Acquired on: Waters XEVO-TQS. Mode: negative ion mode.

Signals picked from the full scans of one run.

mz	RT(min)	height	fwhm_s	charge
196.796	7.57	1.5e6	16	-
197.052	7.57	1.0e6	42	-
220.804	7.57	9.9e5	21	-
116.448	7.57	8.8e5	111	-
244.939	7.57	6.6e5	18	-
95.320	7.62	1.2e6	45	-
118.561	7.62	8.4e5	34	-
174.133	7.62	8.1e5	18	-
116.769	7.66	3.4e6	13	-
273.683	7.66	1.5e6	18	-
118.625	7.66	1.4e6	13	-
196.476	7.66	9.2e5	34	-
336.740	7.66	8.0e5	21	-
177.974	7.66	6.7e5	26	-
108.830	7.66	6.2e5	26	-
196.988	7.70	1.5e6	11	-
195.516	7.70	9.5e5	26	-
220.932	7.70	8.5e5	29	-
258.831	7.70	7.1e5	71	-
172.596	7.75	2.2e6	16	-
196.604	7.75	1.8e6	13	-
195.708	7.75	1.3e6	29	-
64.973	7.75	1.1e6	21	-
122.146	7.75	9.9e5	21	-
116.897	7.79	2.3e6	18	-
167.218	7.79	1.9e6	16	-
141.097	7.79	1.8e6	55	-
195.964	7.79	1.1e6	40	-
96.985	7.79	6.9e5	50	-
221.060	7.79	6.8e5	18	-
203.198	7.79	5.7e5	21	-
195.196	7.84	2.1e6	13	-
273.619	7.84	1.5e6	18	-
273.811	7.84	1.2e6	47	-
155.246	7.84	1.1e6	58	-
62.027	7.84	9.5e5	21	-
283.030	7.84	6.2e5	21	-
61.707	7.88	1.0e6	26	-
336.612	7.88	7.5e5	74	-
292.633	7.88	7.1e5	53	-
164.978	7.88	6.4e5	34	-
210.881	7.88	5.8e5	24	-
140.649	7.92	1.6e6	37	-
157.039	7.92	1.6e6	16	-
154.606	7.92	1.6e6	24	-
175.157	7.92	1.2e6	37	-
257.039	7.92	8.7e5	45	-
176.886	7.92	5.4e5	21	-
232.903	7.97	1.5e6	37	-
141.353	7.97	1.5e6	32	-
106.269	7.97	1.1e6	16	-
174.517	7.97	1.1e6	24	-
173.749	7.97	9.8e5	40	-
232.775	7.97	9.4e5	24	-
283.094	7.97	8.4e5	29	-
196.156	7.97	5.1e5	26	-
94.552	8.01	2.0e6	37	-
140.777	8.01	1.4e6	21	-
201.214	8.01	8.2e5	21	-
115.040	8.01	7.3e5	26	-
208.896	8.05	1.7e6	16	-
304.732	8.05	6.9e5	32	-
96.601	8.05	5.7e5	21	-
232.967	8.10	1.6e6	18	-
195.260	8.10	1.5e6	119	-
232.583	8.10	1.1e6	40	-
122.082	8.10	7.3e5	34	-
178.870	8.10	5.4e5	24	-
336.484	8.10	4.5e5	26	-
158.896	8.10	4.2e5	26	-
208.832	8.14	2.5e6	21	-
116.961	8.14	2.5e6	18	-
273.491	8.14	1.5e6	32	-
159.088	8.14	9.6e5	32	-
122.211	8.14	8.1e5	32	-
138.985	8.14	5.6e5	18	-
118.881	8.19	1.2e6	21	-
259.151	8.19	7.8e5	55	-
96.281	8.19	7.2e5	37	-
117.921	8.19	6.8e5	16	-
154.990	8.23	1.9e6	21	-
96.921	8.23	1.3e6	21	-
255.246	8.23	1.2e6	40	-
174.709	8.23	9.1e5	32	-
267.154	8.23	8.1e5	24	-
94.424	8.23	7.2e5	32	-
197.308	8.23	4.6e5	26	-
164.786	8.27	1.3e6	26	-
119.073	8.27	1.3e6	42	-
175.285	8.27	9.5e5	24	-
117.153	8.32	2.7e6	11	-
117.089	8.32	2.5e6	29	-
233.160	8.32	1.7e6	21	-
255.374	8.32	5.0e5	26	-
200.958	8.32	4.9e5	18	-
338.981	8.36	9.6e5	45	-
83.220	8.36	5.6e5	29	-
197.244	8.41	9.5e5	29	-
283.030	8.41	6.3e5	18	-
65.933	8.41	5.5e5	16	-
